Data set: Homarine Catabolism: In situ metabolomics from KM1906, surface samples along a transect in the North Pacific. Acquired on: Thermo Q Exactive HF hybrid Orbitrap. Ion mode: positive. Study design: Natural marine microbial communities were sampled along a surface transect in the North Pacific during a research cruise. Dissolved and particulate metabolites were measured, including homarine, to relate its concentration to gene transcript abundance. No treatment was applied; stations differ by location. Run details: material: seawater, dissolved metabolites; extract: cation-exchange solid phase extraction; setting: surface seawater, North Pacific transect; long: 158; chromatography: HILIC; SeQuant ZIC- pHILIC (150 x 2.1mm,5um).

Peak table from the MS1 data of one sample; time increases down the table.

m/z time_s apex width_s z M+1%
313.913 661 1.5e4 21 - -
122.027 661 1.4e4 33 - -
274.932 662 3.6e4 20 - -
253.946 662 1.9e4 85 - -
432.917 662 1.7e4 17 - -
125.096 662 1.7e4 64 - -
143.107 662 1.7e4 49 - -
149.117 662 1.6e4 16 - -
179.064 662 1.5e4 7 - -
216.097 663 4.2e4 18 - -
553.871 663 2.2e4 10 - -
418.844 663 1.5e4 20 - -
574.853 664 1.8e4 32 - -
136.062 664 1.5e4 19 - -
473.897 665 2.5e4 35 - -
141.955 665 2.4e4 47 - -
396.395 665 2.0e4 53 - -
148.061 665 1.5e4 18 - -
357.880 666 3.0e4 86 - -
354.939 666 2.5e4 40 - -
303.119 666 2.1e4 16 - -
129.066 666 2.1e4 28 - -
630.849 666 1.8e4 27 - -
134.081 666 1.4e4 31 - -
209.048 667 3.2e4 21 - -
240.087 667 2.0e4 18 - -
430.887 667 1.5e4 22 - -
132.066 667 1.5e4 15 - -
105.043 668 7.1e4 152 - -
151.062 670 7.1e4 14 - -
294.972 670 5.9e4 96 - -
413.872 670 2.2e4 20 - -
313.984 670 1.6e4 21 - -
552.871 671 3.8e4 44 - -
279.903 671 3.7e4 137 - -
476.814 671 1.7e4 26 - -
416.848 672 6.0e4 33 - -
338.870 672 5.2e4 91 - -
316.188 672 4.0e4 101 - -
238.986 672 2.8e4 43 - -
278.995 672 2.6e4 43 - -
477.869 672 1.9e4 84 - -
340.349 672 1.6e4 16 - -
207.018 673 1.9e4 18 - -
202.180 673 1.9e4 20 - -
547.916 673 1.5e4 35 - -
335.978 674 4.8e4 137 - -
161.009 674 3.2e4 21 - -
460.855 674 1.6e4 7 - -
210.998 674 4.4e4 15 - -
84.045 674 1.9e4 23 - -
299.943 674 1.4e4 8 - -
147.077 675 5.9e4 21 - -
130.050 675 3.9e4 15 - -
476.892 675 2.2e4 44 - -
353.266 675 1.6e4 15 - -
246.109 676 2.2e4 27 - -
217.004 676 1.8e4 49 - -
288.290 676 1.5e4 16 - -
133.061 678 2.1e4 62 - -
95.019 678 2.1e4 317 - -
313.996 679 5.2e4 119 - -
128.107 679 1.8e4 28 - -
417.847 679 1.8e4 30 - -
188.128 679 1.6e4 78 - -
294.877 679 1.5e4 29 - -
178.123 680 2.1e4 41 - -
304.900 680 1.6e4 22 - -
204.087 682 2.4e4 15 - -
333.129 682 2.2e4 14 - -
147.080 682 1.5e4 27 - -
216.096 683 4.1e4 6 - -
206.103 683 3.9e4 25 - -
368.098 683 1.6e4 8 - -
170.154 683 1.6e4 31 - -
155.043 685 2.3e4 18 - -
140.126 685 1.5e4 38 - -
146.092 686 4.5e4 19 - -
139.027 687 6.3e4 52 - -
648.963 687 2.4e4 21 - -
656.949 687 2.2e4 15 - -
356.280 687 2.2e4 100 - -
749.068 687 2.1e4 15 - -
107.061 687 1.6e4 5 - -
261.144 687 1.5e4 10 - -
419.001 688 6.1e4 13 - -
60.058 688 5.3e4 29 - -
416.051 688 2.3e4 14 - -
712.944 688 1.9e4 11 - -
227.271 688 1.8e4 45 - -
256.166 688 1.7e4 26 - -
241.004 688 1.6e4 57 - -
284.295 688 1.6e4 31 - -
384.358 688 1.6e4 7 - -
139.050 688 1.5e4 25 - -
102.067 688 1.5e4 41 - -
509.011 688 6.6e4 13 - -
530.993 688 5.6e4 15 1 35
705.105 688 3.5e4 11 - -
634.966 688 3.0e4 14 - -
765.071 688 2.5e4 9 - -
412.994 688 2.1e4 13 - -
112.095 688 1.9e4 38 - -
415.018 688 1.8e4 8 - -
727.086 689 3.7e4 10 - -
570.985 689 2.6e4 16 - -
366.109 689 2.3e4 42 - -
496.980 689 2.0e4 16 - -
452.018 689 1.7e4 13 - -
652.934 689 1.5e4 15 - -
211.170 689 1.4e4 10 - -
357.099 690 2.2e4 26 - -
381.298 690 2.1e4 58 - -
329.280 690 2.1e4 22 - -
189.087 690 1.9e4 16 - -
578.971 690 1.7e4 16 - -
430.036 690 1.7e4 12 - -
174.113 690 1.6e4 42 - -
164.982 690 1.4e4 31 - -
398.023 691 3.2e4 18 - -
374.041 691 3.0e4 13 - -
510.010 691 2.1e4 17 - -
556.989 692 2.9e4 15 - -
193.095 692 2.4e4 37 - -
391.012 692 1.9e4 17 - -
71.050 692 1.6e4 63 - -
77.039 693 2.8e4 40 - -
368.098 693 2.0e4 21 - -
125.096 693 1.9e4 46 - -
113.060 693 1.7e4 79 - -
340.348 693 1.5e4 26 - -
111.040 694 1.6e4 9 - -
165.068 694 1.6e4 12 - -
100.040 694 1.5e4 81 - -
115.087 694 1.4e4 70 - -
103.051 696 3.8e4 14 - -
384.403 696 2.1e4 118 - -
178.986 696 1.5e4 36 - -
309.108 697 2.0e4 12 - -
316.955 698 2.5e4 84 - -
117.066 699 2.9e4 26 - -
227.273 699 1.6e4 20 - -
353.906 700 4.4e4 80 - -
574.853 700 1.9e4 53 - -
460.855 700 1.5e4 12 - -
304.900 703 2.1e4 13 - -
360.852 703 2.1e4 77 - -
202.180 703 1.8e4 38 - -
150.014 703 1.6e4 10 - -
289.248 703 1.5e4 11 - -
129.091 703 1.5e4 9 - -
399.891 703 5.0e4 97 - -
398.913 703 2.4e4 101 - -
378.905 703 1.6e4 28 - -
498.796 703 1.6e4 12 - -
457.880 703 1.5e4 25 - -
130.061 703 1.4e4 20 - -
375.887 704 2.7e4 55 - -
294.877 704 2.1e4 43 - -
413.872 704 1.8e4 13 - -
73.085 704 1.6e4 13 - -
136.022 705 7.3e4 263 - -
166.065 705 1.6e4 83 - -
215.961 705 1.4e4 11 - -
240.918 706 6.7e4 74 - -
106.050 706 4.8e4 23 - -
280.900 706 3.1e4 55 - -
63.064 706 3.1e4 205 - -
322.867 706 2.2e4 48 - -
396.395 706 2.1e4 25 - -
124.041 706 1.8e4 39 - -
318.896 706 1.8e4 49 - -
418.844 706 1.5e4 8 - -
183.102 706 1.5e4 22 - -
360.150 707 2.6e4 110 - -
142.996 707 1.6e4 37 - -
556.843 708 3.3e4 32 - -
547.916 708 1.7e4 15 - -
125.082 708 1.5e4 16 - -
60.058 709 4.7e4 9 - -
141.955 709 1.5e4 8 - -
120.003 710 1.7e4 18 - -
417.847 710 1.6e4 24 - -
130.134 710 1.4e4 29 - -
106.053 711 1.6e4 8 - -
288.290 711 1.5e4 36 - -
401.887 712 4.5e4 132 - -
136.062 712 1.6e4 29 - -
127.112 712 1.5e4 79 - -
60.058 713 4.9e4 4 - -
476.891 713 2.2e4 50 - -
84.045 713 2.1e4 26 - -
149.117 713 1.7e4 14 - -
300.977 714 2.8e4 43 - -
249.185 714 1.8e4 33 - -
480.862 714 1.6e4 27 - -
89.060 714 1.6e4 34 - -
159.065 715 1.4e4 31 - -
201.033 716 2.2e4 15 - -
116.082 716 1.5e4 7 - -
